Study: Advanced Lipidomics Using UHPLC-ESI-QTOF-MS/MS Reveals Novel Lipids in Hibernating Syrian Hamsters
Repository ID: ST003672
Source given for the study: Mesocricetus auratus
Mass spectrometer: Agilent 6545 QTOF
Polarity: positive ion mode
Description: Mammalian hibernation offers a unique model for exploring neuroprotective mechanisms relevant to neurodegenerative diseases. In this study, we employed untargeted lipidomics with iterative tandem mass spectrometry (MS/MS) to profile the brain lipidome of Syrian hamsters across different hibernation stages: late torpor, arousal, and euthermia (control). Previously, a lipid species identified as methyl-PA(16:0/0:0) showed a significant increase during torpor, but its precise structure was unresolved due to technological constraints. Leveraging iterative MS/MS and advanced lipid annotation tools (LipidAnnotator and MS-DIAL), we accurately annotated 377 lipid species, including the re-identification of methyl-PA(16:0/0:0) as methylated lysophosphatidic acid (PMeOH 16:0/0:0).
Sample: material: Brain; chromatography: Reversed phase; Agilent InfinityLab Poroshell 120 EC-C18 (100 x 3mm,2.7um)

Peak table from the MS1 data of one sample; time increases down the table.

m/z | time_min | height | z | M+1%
531.4069 | 11.88 | 1.2e3 | - | -
591.4950 | 11.88 | 1.1e3 | - | -
584.4732 | 11.88 | 9.0e2 | - | -
867.6548 | 11.88 | 7.9e2 | - | -
740.6300 | 11.88 | 6.5e2 | - | -
952.6427 | 11.88 | 5.9e2 | - | -
667.6009 | 11.88 | 5.1e2 | - | -
880.6000 | 11.88 | 5.0e2 | - | -
977.9225 | 11.88 | 4.1e2 | 1 | 82
479.4049 | 11.88 | 3.4e2 | - | -
796.6185 | 11.89 | 1.8e3 | 1 | 56
614.4826 | 11.89 | 1.3e3 | - | -
933.6365 | 11.89 | 1.2e3 | 1 | 61
653.5804 | 11.89 | 1.1e3 | - | -
907.6197 | 11.89 | 1.0e3 | 1 | 70
906.6179 | 11.89 | 9.2e2 | - | -
313.2737 | 11.89 | 8.9e2 | - | -
595.5306 | 11.89 | 7.4e2 | - | -
641.5436 | 11.89 | 6.7e2 | - | -
729.6310 | 11.89 | 6.7e2 | - | -
333.3341 | 11.89 | 6.4e2 | - | -
585.4777 | 11.89 | 6.1e2 | - | -
606.4586 | 11.89 | 5.5e2 | - | -
699.5521 | 11.89 | 4.9e2 | - | -
558.4370 | 11.89 | 3.1e2 | - | -
835.2392 | 11.91 | 1.6e3 | 1 | 53
627.5328 | 11.91 | 1.4e3 | - | -
516.4179 | 11.91 | 1.3e3 | - | -
800.5533 | 11.91 | 1.3e3 | 1 | 65
699.5138 | 11.91 | 1.2e3 | - | -
523.5099 | 11.91 | 9.9e2 | 1 | 44
641.5079 | 11.91 | 8.1e2 | - | -
339.2886 | 11.91 | 7.8e2 | - | -
856.7298 | 11.91 | 7.5e2 | - | -
465.3592 | 11.91 | 6.1e2 | - | -
666.4624 | 11.91 | 5.8e2 | - | -
672.5276 | 11.91 | 5.3e2 | - | -
643.5269 | 11.92 | 1.6e3 | 1 | 45
603.5334 | 11.92 | 1.4e3 | 1 | 43
341.3044 | 11.92 | 1.0e3 | - | -
882.5666 | 11.92 | 9.6e2 | 1 | 39
435.2653 | 11.92 | 6.2e2 | - | -
655.5635 | 11.92 | 4.9e2 | - | -
699.5941 | 11.92 | 4.6e2 | - | -
601.4715 | 11.92 | 4.6e2 | - | -
602.5865 | 11.93 | 1.8e3 | 1 | 58
854.6443 | 11.93 | 1.4e3 | 1 | 72
630.6166 | 11.93 | 1.0e3 | - | -
636.6388 | 11.93 | 8.2e2 | - | -
572.4517 | 11.93 | 7.2e2 | - | -
819.6918 | 11.93 | 6.6e2 | - | -
936.6508 | 11.93 | 4.8e2 | - | -
655.5987 | 11.93 | 4.1e2 | - | -
388.3167 | 11.93 | 3.5e2 | - | -
999.6687 | 11.94 | 5.4e2 | - | -
1015.6691 | 11.94 | 4.6e2 | - | -
566.5568 | 11.94 | 4.5e2 | - | -
456.2846 | 11.94 | 4.3e2 | - | -
579.5805 | 11.96 | 1.0e3 | - | -
625.6059 | 11.96 | 9.2e2 | - | -
523.6002 | 11.96 | 8.7e2 | - | -
658.5114 | 11.96 | 8.4e2 | - | -
637.6246 | 11.96 | 6.8e2 | - | -
242.2836 | 11.96 | 4.8e2 | - | -
517.4198 | 11.96 | 4.5e2 | - | -
628.6017 | 11.97 | 1.7e3 | - | -
932.6761 | 11.97 | 1.6e3 | - | -
582.5638 | 11.97 | 1.4e3 | - | -
741.6002 | 11.97 | 1.3e3 | - | -
846.6462 | 11.97 | 1.1e3 | 1 | 67
540.5322 | 11.97 | 7.6e2 | - | -
520.3326 | 11.97 | 6.4e2 | - | -
628.5488 | 11.97 | 6.1e2 | - | -
682.6333 | 11.97 | 5.5e2 | - | -
698.6530 | 11.97 | 4.8e2 | - | -
169.9659 | 11.97 | 4.6e2 | - | -
953.8176 | 11.97 | 3.5e2 | - | -
755.6162 | 11.99 | 1.9e3 | - | -
583.5665 | 11.99 | 1.4e3 | - | -
769.6308 | 11.99 | 1.3e3 | - | -
600.4688 | 11.99 | 1.3e3 | - | -
922.6507 | 11.99 | 1.1e3 | - | -
822.5995 | 11.99 | 9.8e2 | - | -
920.6394 | 11.99 | 9.6e2 | 1 | 87
766.5761 | 11.99 | 8.4e2 | - | -
644.4948 | 11.99 | 7.6e2 | - | -
728.5955 | 11.99 | 7.5e2 | - | -
872.6527 | 11.99 | 7.2e2 | - | -
909.6361 | 11.99 | 6.1e2 | - | -
854.5926 | 11.99 | 5.5e2 | - | -
579.5392 | 11.99 | 4.3e2 | - | -
725.5210 | 11.99 | 4.1e2 | - | -
695.6324 | 11.99 | 4.0e2 | - | -
155.1543 | 12.00 | 1.6e3 | - | -
782.6049 | 12.00 | 1.3e3 | - | -
609.5862 | 12.00 | 1.2e3 | - | -
739.6257 | 12.00 | 1.1e3 | - | -
878.6477 | 12.00 | 8.6e2 | - | -
894.6225 | 12.00 | 8.5e2 | 1 | 52
832.6062 | 12.00 | 7.9e2 | 1 | 73
